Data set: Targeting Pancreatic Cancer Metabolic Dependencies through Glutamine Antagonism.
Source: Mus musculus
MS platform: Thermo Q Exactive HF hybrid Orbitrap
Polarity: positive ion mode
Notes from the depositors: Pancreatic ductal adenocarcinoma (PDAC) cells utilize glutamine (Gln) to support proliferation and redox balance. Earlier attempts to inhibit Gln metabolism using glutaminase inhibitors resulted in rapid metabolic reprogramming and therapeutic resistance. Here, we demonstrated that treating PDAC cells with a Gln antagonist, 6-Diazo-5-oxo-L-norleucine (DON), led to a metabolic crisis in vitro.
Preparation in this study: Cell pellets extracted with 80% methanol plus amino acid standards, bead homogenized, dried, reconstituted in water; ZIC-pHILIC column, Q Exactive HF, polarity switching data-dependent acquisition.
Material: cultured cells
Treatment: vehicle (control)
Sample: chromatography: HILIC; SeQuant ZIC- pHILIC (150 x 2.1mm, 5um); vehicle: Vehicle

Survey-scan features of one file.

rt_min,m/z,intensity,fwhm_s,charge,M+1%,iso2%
8.13,87.0268,1.8e5,15,-,-,-
8.13,146.0600,1.5e5,14,-,-,-
8.13,121.9552,1.3e5,11,-,-,-
8.13,78.0486,1.2e5,7,-,-,-
8.13,121.9340,1.2e5,16,-,-,-
8.13,121.9115,1.2e5,5,-,-,-
8.13,78.0261,1.1e5,5,-,-,-
8.13,144.0807,7.2e4,14,-,-,-
8.13,78.0147,5.0e4,9,-,-,-
8.13,138.0777,4.5e4,15,-,-,-
8.13,194.0220,4.2e4,17,-,-,-
8.13,228.2317,4.0e4,75,-,-,-
8.13,121.8897,3.9e4,14,-,-,-
8.13,132.0810,3.6e4,19,-,-,-
8.13,268.1033,3.3e4,76,-,-,-
8.13,169.0760,3.1e4,43,-,-,-
8.13,74.0607,3.1e4,49,-,-,-
8.13,367.1965,3.1e4,16,-,-,-
8.15,157.0714,1.3e5,14,-,-,-
8.15,782.5651,1.2e5,57,-,-,-
8.15,151.0576,7.4e4,16,-,-,-
8.15,159.0915,6.8e4,16,-,-,-
8.15,151.0553,4.5e4,12,-,-,-
8.15,656.2508,4.0e4,53,-,-,-
8.15,121.9769,3.5e4,24,-,-,-
8.15,202.1798,3.1e4,74,-,-,-
8.15,157.0644,3.1e4,10,-,-,-
8.17,164.0917,6.8e4,17,-,-,-
8.17,89.0423,4.9e4,17,-,-,-
8.17,461.1371,4.5e4,17,-,-,-
8.17,212.1314,3.9e4,21,-,-,-
8.17,411.1223,3.5e4,12,-,-,-
8.20,446.1668,8.9e4,53,-,-,-
8.20,227.0788,7.9e4,16,-,-,-
8.20,83.0610,7.8e4,57,-,-,-
8.20,156.0361,7.7e4,15,-,-,-
8.20,200.0359,6.8e4,16,-,-,-
8.20,150.0244,5.1e4,16,-,-,-
8.20,88.0398,4.6e4,16,-,-,-
8.20,157.0784,4.3e4,15,-,-,-
